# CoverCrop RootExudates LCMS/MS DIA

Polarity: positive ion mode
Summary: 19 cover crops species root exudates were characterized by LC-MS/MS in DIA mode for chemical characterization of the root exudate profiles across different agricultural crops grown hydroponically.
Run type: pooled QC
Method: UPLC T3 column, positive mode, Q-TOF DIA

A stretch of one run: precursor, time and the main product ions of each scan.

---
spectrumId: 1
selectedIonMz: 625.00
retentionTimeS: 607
moz: [69.994,84.960,91.055,98.962,100.076,100.958,124.087,124.965,201.047,229.143,279.093,280.097,301.076,319.225,341.267,365.145,371.164,372.166,443.205,521.310,527.262,528.268]
RelativeIntensity: [12,36,11,45,28,15,17,11,63,11,64,12,23,22,19,21,100,15,33,9,42,11]

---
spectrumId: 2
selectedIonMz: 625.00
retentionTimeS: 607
moz: [69.994,84.959,98.962,100.076,100.957,124.087,124.966,201.047,229.142,279.094,280.099,301.076,317.185,319.227,341.267,365.145,371.163,372.167,443.206,473.345,527.263,528.267]
RelativeIntensity: [14,38,52,29,18,17,16,64,12,69,10,24,9,24,23,22,100,16,35,10,45,11]

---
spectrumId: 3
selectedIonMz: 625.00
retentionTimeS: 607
moz: [69.993,84.960,91.056,98.962,98.985,100.076,100.957,124.087,124.965,201.046,229.141,279.094,280.096,301.076,319.226,341.267,365.147,371.163,372.168,443.206,481.295,527.263]
RelativeIntensity: [9,36,10,52,9,30,14,15,12,66,13,71,9,23,20,22,21,100,16,30,12,37]

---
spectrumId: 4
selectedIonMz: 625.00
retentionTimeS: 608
moz: [69.994,84.960,98.962,100.077,100.957,124.088,124.965,201.047,229.142,279.094,280.099,301.077,319.225,321.238,341.267,365.146,371.163,372.168,375.252,443.209,481.295,527.263]
RelativeIntensity: [15,42,51,28,17,17,15,64,12,67,15,20,18,10,25,25,100,17,9,28,18,35]

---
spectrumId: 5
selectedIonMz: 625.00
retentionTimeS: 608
moz: [69.994,84.960,91.054,98.962,100.076,100.958,124.087,124.965,201.047,229.143,279.094,301.076,319.225,321.240,341.267,365.146,371.163,372.167,375.252,443.206,481.293,527.263]
RelativeIntensity: [12,38,10,55,28,20,18,14,58,12,64,20,20,9,28,24,100,16,8,25,16,34]

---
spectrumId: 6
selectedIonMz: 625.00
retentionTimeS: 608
moz: [69.994,84.960,91.055,98.962,100.075,100.956,124.088,124.965,201.047,229.142,279.095,280.098,301.077,319.226,341.268,365.147,371.163,372.167,375.252,443.207,481.292,527.262]
RelativeIntensity: [13,36,10,47,26,14,18,13,55,11,68,12,24,22,25,22,100,14,11,21,17,30]

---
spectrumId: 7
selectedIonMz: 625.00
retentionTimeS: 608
moz: [69.994,84.961,91.054,98.961,100.076,100.957,124.087,124.965,201.047,229.142,279.094,280.099,301.076,319.224,341.268,365.145,371.164,372.166,375.253,443.206,481.294,527.263]
RelativeIntensity: [13,37,11,46,29,15,16,14,56,10,61,12,21,21,22,20,100,15,12,13,16,30]

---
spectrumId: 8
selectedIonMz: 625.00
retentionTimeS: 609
moz: [69.994,84.961,91.054,98.962,100.076,100.958,124.088,124.965,201.046,229.143,279.094,280.098,301.075,319.224,341.267,365.147,371.163,372.168,375.251,443.208,481.292,527.262]
RelativeIntensity: [13,37,11,52,31,20,17,16,61,10,71,11,20,21,25,28,100,17,11,13,12,31]

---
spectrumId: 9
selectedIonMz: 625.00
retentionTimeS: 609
moz: [69.994,84.960,91.055,95.086,98.962,100.076,100.957,124.087,124.964,201.047,229.141,279.094,280.097,301.077,319.223,341.266,365.147,371.162,372.164,375.252,527.262,563.505]
RelativeIntensity: [14,40,9,9,52,32,19,19,19,60,11,63,8,23,20,24,27,100,15,17,25,9]

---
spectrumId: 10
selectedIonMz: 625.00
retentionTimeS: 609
moz: [69.994,84.960,91.054,98.962,100.076,100.958,124.088,124.965,201.046,229.142,242.250,279.094,280.095,301.075,319.224,333.204,341.266,365.146,371.162,372.166,375.250,527.262]
RelativeIntensity: [14,36,10,58,32,16,18,14,55,14,12,70,9,21,23,9,26,23,100,20,16,29]

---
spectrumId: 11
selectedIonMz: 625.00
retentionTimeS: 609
moz: [69.994,84.960,91.055,95.086,98.962,100.076,100.956,124.088,124.965,201.047,229.143,242.248,279.094,301.076,319.224,341.266,365.145,371.162,372.166,375.252,419.277,527.261]
RelativeIntensity: [13,40,8,8,50,28,18,19,16,62,12,10,62,20,24,22,25,100,18,16,9,22]

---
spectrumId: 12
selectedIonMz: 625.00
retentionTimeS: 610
moz: [69.995,84.960,91.055,95.086,98.962,100.076,100.958,124.087,124.964,201.047,229.142,279.094,280.098,301.076,319.225,341.267,365.147,371.163,372.168,375.249,419.279,527.262]
RelativeIntensity: [19,39,13,11,56,32,22,19,13,71,12,69,11,29,25,32,23,100,15,16,14,23]

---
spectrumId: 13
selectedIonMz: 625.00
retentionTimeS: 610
moz: [69.993,84.960,91.055,95.085,98.961,100.076,100.958,124.087,124.965,201.047,229.140,279.094,280.099,301.076,319.223,341.268,365.146,371.163,372.167,375.251,419.278,527.262]
RelativeIntensity: [16,41,12,13,61,31,27,19,18,76,13,81,14,27,24,33,22,100,16,18,22,23]

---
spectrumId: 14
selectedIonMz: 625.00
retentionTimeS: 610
moz: [69.995,84.960,98.962,100.076,100.957,124.087,124.963,201.047,229.140,279.094,301.075,319.224,327.079,341.266,355.281,365.147,371.163,372.168,375.252,419.278,527.260,563.506]
RelativeIntensity: [14,47,68,32,24,24,14,63,12,70,22,27,14,32,21,25,100,15,16,33,15,11]

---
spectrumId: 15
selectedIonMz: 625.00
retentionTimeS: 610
moz: [69.994,84.960,98.961,100.076,100.957,124.087,124.965,201.048,229.141,279.093,280.098,301.076,319.224,327.080,341.268,355.282,365.146,371.163,372.168,375.250,419.278,527.259]
RelativeIntensity: [20,56,68,37,26,24,20,92,16,85,13,35,26,15,31,24,24,100,15,14,36,21]

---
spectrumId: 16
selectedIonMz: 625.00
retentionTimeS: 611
moz: [69.994,84.960,91.054,98.962,100.076,100.957,124.088,124.965,201.047,279.093,280.097,301.077,319.224,321.241,341.265,355.282,365.146,371.163,372.165,375.252,419.278,527.263]
RelativeIntensity: [23,58,13,73,43,27,23,26,100,90,18,34,32,17,25,33,24,100,16,13,42,28]

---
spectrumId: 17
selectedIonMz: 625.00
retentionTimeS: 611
moz: [69.993,84.960,98.961,100.077,100.957,124.087,124.965,201.047,229.141,279.094,280.098,301.077,319.225,327.078,341.267,355.283,365.147,371.163,419.277,420.282,463.302,527.262]
RelativeIntensity: [16,66,93,46,34,27,25,92,21,100,17,36,36,15,29,35,22,92,49,15,18,38]

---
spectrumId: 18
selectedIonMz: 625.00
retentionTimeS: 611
moz: [69.994,84.960,91.055,98.962,100.075,100.957,124.088,124.965,201.047,229.141,279.093,301.075,319.223,327.080,341.265,355.282,365.148,371.163,372.167,419.276,463.303,527.264]
RelativeIntensity: [24,53,18,82,43,33,30,25,88,20,100,31,33,14,15,33,21,71,14,58,19,41]

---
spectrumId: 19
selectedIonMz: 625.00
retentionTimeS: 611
moz: [69.994,84.960,98.962,100.076,100.956,124.087,124.965,201.047,229.143,279.093,301.076,319.224,321.241,339.327,341.266,355.281,365.146,371.163,419.277,463.297,507.331,527.262]
RelativeIntensity: [23,62,87,44,26,24,25,100,14,94,37,32,15,18,14,27,16,67,57,15,13,36]

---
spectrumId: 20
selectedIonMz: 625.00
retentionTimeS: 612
moz: [69.994,84.960,98.962,100.076,100.957,124.087,124.965,187.110,201.046,279.092,280.097,301.077,319.224,335.221,355.283,365.147,371.164,419.277,420.282,463.303,527.260,551.355]
RelativeIntensity: [23,54,86,46,27,29,25,13,92,100,16,36,32,13,28,14,58,53,16,32,42,13]

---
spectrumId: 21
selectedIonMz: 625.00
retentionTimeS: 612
moz: [69.994,84.959,91.055,98.962,100.076,100.958,124.087,124.965,201.046,229.140,279.094,280.098,301.075,319.225,321.239,355.282,371.163,419.276,463.302,507.328,527.262,563.504]
RelativeIntensity: [25,57,12,78,44,31,27,26,100,16,97,16,34,37,13,15,47,51,42,18,32,13]

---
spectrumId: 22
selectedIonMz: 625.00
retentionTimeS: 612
moz: [69.994,84.960,91.054,98.962,100.076,100.957,124.087,124.965,201.046,229.142,279.094,280.096,301.077,319.224,321.237,371.167,419.277,463.303,507.329,527.260,551.354,563.505]
RelativeIntensity: [18,59,17,88,46,30,28,29,93,20,100,14,34,34,16,51,47,51,15,25,16,14]

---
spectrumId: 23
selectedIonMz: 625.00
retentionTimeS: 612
moz: [69.994,84.960,91.054,98.962,100.076,100.957,124.087,124.964,201.046,279.093,280.097,301.076,319.224,371.164,390.299,419.276,463.302,464.303,507.329,527.260,551.355,563.502]
RelativeIntensity: [23,63,15,89,48,40,31,29,100,99,17,34,39,46,19,45,66,15,19,21,15,14]

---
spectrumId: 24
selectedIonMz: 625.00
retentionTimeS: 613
moz: [69.994,84.960,98.962,100.076,100.957,124.088,124.965,201.047,229.143,279.094,280.099,301.076,319.223,321.239,371.164,390.298,419.276,463.303,464.306,507.329,527.263,551.355]
RelativeIntensity: [25,59,85,54,32,29,25,96,21,100,17,39,33,13,34,23,39,75,16,30,19,14]

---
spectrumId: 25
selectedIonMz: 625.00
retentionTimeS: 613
moz: [57.935,58.030,58.066,69.994,70.992,81.071,84.960,98.962,100.076,100.958,124.087,124.965,126.960,201.046,279.095,301.076,319.226,371.166,390.299,419.280,463.304,507.329]
RelativeIntensity: [16,22,18,55,19,13,80,100,51,30,19,25,13,48,60,19,23,17,15,16,36,12]

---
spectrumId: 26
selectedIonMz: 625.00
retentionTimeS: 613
moz: [69.994,84.960,91.055,98.962,100.076,100.957,124.087,124.964,201.046,229.141,279.094,280.099,301.077,319.223,321.239,371.165,390.298,419.275,463.303,507.328,527.263,551.356]
RelativeIntensity: [21,51,18,81,40,25,22,21,92,15,100,19,36,32,16,27,31,21,67,41,14,17]

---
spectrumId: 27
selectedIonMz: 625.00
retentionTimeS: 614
moz: [69.994,84.960,98.962,100.076,100.957,124.087,124.965,201.047,279.094,280.097,301.076,319.225,371.165,388.395,390.299,463.302,464.305,467.207,507.328,508.331,551.356,595.382]
RelativeIntensity: [20,47,78,41,28,24,22,83,100,17,37,33,23,20,27,67,15,18,48,15,23,15]

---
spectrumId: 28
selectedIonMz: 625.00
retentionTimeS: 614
moz: [69.994,84.960,91.055,98.962,100.076,100.958,124.088,124.965,201.047,279.093,280.097,301.076,319.224,371.166,388.395,390.297,463.302,467.205,507.328,508.334,551.357,595.379]
RelativeIntensity: [19,48,15,79,43,29,25,22,100,100,17,32,32,19,22,29,70,23,64,15,29,18]

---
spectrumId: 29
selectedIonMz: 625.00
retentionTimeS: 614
moz: [69.994,84.960,98.962,100.077,100.958,124.087,124.965,201.047,229.143,279.094,301.075,319.224,355.282,371.164,388.393,390.297,463.303,467.205,507.330,508.332,551.356,595.381]
RelativeIntensity: [21,54,84,41,32,24,22,91,19,100,29,38,17,19,26,24,65,29,77,17,40,18]

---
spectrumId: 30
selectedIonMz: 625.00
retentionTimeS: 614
moz: [69.994,84.960,98.962,100.077,100.958,124.086,124.965,201.046,229.142,279.093,301.077,319.224,355.282,371.163,388.395,390.297,463.303,467.204,507.329,508.334,551.357,595.383]
RelativeIntensity: [23,59,93,54,28,28,23,100,18,100,41,40,26,22,29,26,61,39,84,21,53,32]
